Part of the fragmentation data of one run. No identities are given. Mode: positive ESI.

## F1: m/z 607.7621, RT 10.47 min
155.080	89%
174.075	100%
175.071	42%
203.093	78%
204.094	53%
232.116	80%
249.060	43%
261.133	65%
380.754	45%
389.253	51%
409.271	53%
438.282	38%
505.341	54%
604.424	42%

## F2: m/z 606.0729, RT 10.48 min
174.071	75%
175.135	52%
232.115	100%
331.212	62%
351.232	62%
371.245	62%
380.759	64%
389.262	72%
409.271	94%
438.796	76%
447.284	52%
467.810	78%
496.333	59%
563.374	52%

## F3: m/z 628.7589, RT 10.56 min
174.074	6%
203.092	4%
249.065	3%
380.251	4%
505.340	4%
621.413	4%
626.044	4%
628.763	100%

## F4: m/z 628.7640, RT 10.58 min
286.885	3%
409.274	2%
438.291	3%
447.292	3%
467.310	2%
503.312	2%
505.343	3%
621.417	2%
625.035	2%
626.391	2%
628.761	100%

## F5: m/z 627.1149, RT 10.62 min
174.073	6%
389.254	4%
409.276	3%
496.338	3%
496.831	4%
541.011	5%
542.016	7%
623.035	9%
624.037	100%
624.379	4%
625.041	10%

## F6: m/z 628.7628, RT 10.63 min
117.092	2%
175.136	1%
183.077	1%
203.096	2%
233.176	1%
249.065	2%
389.252	2%
409.268	2%
438.287	1%
438.808	1%
447.295	2%
563.380	2%
621.427	3%
628.763	100%

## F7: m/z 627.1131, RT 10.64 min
174.074	4%
203.087	5%
215.147	5%
232.118	5%
380.249	5%
389.255	6%
503.325	5%
505.340	8%
542.010	9%
563.384	4%
623.039	10%
624.037	100%
624.366	6%
625.043	13%

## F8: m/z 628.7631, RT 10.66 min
174.073	2%
203.093	1%
204.088	1%
232.116	1%
313.200	2%
389.258	2%
409.270	2%
438.299	2%
525.353	1%
563.376	2%
597.315	1%
621.412	2%
622.418	1%
628.762	100%

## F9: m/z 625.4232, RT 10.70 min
477.992	4%
540.010	11%
558.020	4%
622.033	100%
623.036	24%

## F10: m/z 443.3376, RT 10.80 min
399.237	7%
441.324	5%
443.338	100%

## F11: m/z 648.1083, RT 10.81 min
203.091	2%
337.109	30%
338.108	7%
380.244	3%
389.249	4%
438.290	3%
445.272	3%
447.291	3%
554.887	2%
563.372	2%
621.418	5%
648.109	100%

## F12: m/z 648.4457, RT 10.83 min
321.195	1%
337.106	27%
338.110	3%
351.224	2%
389.253	3%
409.268	4%
438.293	2%
447.294	3%
467.305	2%
496.336	2%
525.353	2%
563.382	3%
621.428	2%
648.444	100%

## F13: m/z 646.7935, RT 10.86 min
155.072	16%
174.075	17%
313.198	20%
337.108	100%
380.246	19%
389.246	19%
409.268	35%
438.287	19%
438.793	15%
447.293	42%
448.298	22%
467.313	21%
505.333	32%
621.424	15%

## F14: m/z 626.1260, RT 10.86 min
540.007	4%
541.008	6%
559.022	3%
622.031	10%
623.035	100%
624.037	19%

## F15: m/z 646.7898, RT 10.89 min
117.090	30%
174.073	39%
203.095	36%
337.107	100%
380.249	29%
409.272	32%
438.290	37%
438.794	28%
447.295	52%
496.339	26%
505.339	42%
554.380	29%
563.375	25%
621.420	58%

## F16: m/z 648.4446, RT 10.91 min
175.132	1%
337.106	13%
380.248	1%
389.257	2%
409.768	2%
438.290	2%
447.295	3%
467.313	2%
467.819	2%
496.329	2%
505.338	2%
554.370	1%
621.426	2%
648.444	100%

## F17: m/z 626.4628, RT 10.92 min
478.992	5%
540.010	3%
541.010	10%
559.025	5%
623.034	100%
623.379	3%
624.036	26%

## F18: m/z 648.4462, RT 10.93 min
117.089	2%
337.107	14%
389.253	3%
409.269	4%
438.289	3%
447.295	4%
467.312	2%
467.815	2%
505.335	2%
506.341	2%
554.373	2%
563.376	2%
621.422	2%
648.444	100%

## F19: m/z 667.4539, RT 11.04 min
290.167	3%
351.229	6%
380.245	3%
409.272	4%
447.293	5%
466.294	3%
505.342	3%
621.436	3%
667.456	100%

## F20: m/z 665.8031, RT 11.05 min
117.091	72%
186.128	74%
232.115	62%
389.255	63%
438.289	78%
447.295	89%
467.299	62%
467.817	69%
496.334	73%
505.339	100%
563.386	72%
621.430	66%
663.472	87%

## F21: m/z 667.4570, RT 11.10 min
175.069	2%
380.246	3%
380.751	2%
389.255	2%
409.266	2%
438.792	5%
447.293	5%
467.309	2%
496.335	3%
505.339	3%
525.351	2%
563.376	3%
621.415	2%
667.457	100%

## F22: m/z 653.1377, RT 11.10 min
108.085	21%
115.076	7%
117.090	11%
137.106	11%
157.122	9%
175.132	10%
337.107	100%
338.111	23%
339.115	7%
389.256	11%
447.294	10%
505.336	11%
563.384	7%
621.419	7%

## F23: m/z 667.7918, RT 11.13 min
313.199	3%
380.248	4%
380.752	3%
389.250	3%
409.267	3%
438.286	3%
447.295	3%
467.310	4%
467.812	2%
496.332	3%
505.333	2%
563.372	2%
621.423	2%
667.791	100%

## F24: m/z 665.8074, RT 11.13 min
232.116	40%
351.222	56%
365.141	43%
380.248	95%
389.251	66%
409.273	60%
438.793	64%
447.296	92%
467.313	100%
496.331	75%
505.336	78%
563.386	100%
621.417	51%
663.460	57%

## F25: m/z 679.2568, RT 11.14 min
270.871	9%
286.889	5%
288.878	13%
290.878	6%
311.896	4%
337.108	59%
338.107	12%
365.138	100%
366.142	23%
367.141	5%
677.411	18%

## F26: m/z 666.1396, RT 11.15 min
313.200	68%
351.230	78%
371.241	46%
380.243	58%
389.253	87%
409.267	74%
438.294	55%
447.297	83%
467.314	84%
467.814	60%
496.334	48%
505.338	100%
563.377	60%
621.427	95%

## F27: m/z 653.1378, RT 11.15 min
108.085	21%
115.075	9%
117.091	19%
137.107	13%
157.123	8%
175.133	11%
233.180	7%
337.108	100%
338.106	17%
389.253	8%
447.302	17%
505.336	15%
506.333	6%
563.375	6%

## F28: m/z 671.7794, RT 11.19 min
174.075	3%
286.887	7%
621.419	3%
667.789	10%
668.126	100%
668.461	73%
668.794	43%
669.129	10%
669.434	6%

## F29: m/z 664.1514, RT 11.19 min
117.091	79%
175.134	75%
389.254	80%
409.271	78%
438.289	100%
438.788	62%
447.294	97%
467.308	59%
467.812	48%
496.334	75%
505.338	77%
525.857	54%
563.374	55%
621.422	71%

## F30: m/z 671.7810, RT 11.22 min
203.092	3%
232.114	3%
268.874	4%
286.885	4%
288.881	3%
563.373	3%
667.790	12%
668.125	100%
668.459	63%
668.794	37%
669.118	6%
669.454	4%

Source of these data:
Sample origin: Homo sapiens
Acquired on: maXis
Preparation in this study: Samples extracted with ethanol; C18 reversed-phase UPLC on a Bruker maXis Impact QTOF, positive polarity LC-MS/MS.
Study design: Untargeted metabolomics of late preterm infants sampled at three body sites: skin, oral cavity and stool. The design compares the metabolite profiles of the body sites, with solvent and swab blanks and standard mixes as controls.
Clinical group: healthy late preterm infant
Method: C18 RP-UPLC maXis Impact positive mode
Material: skin swab
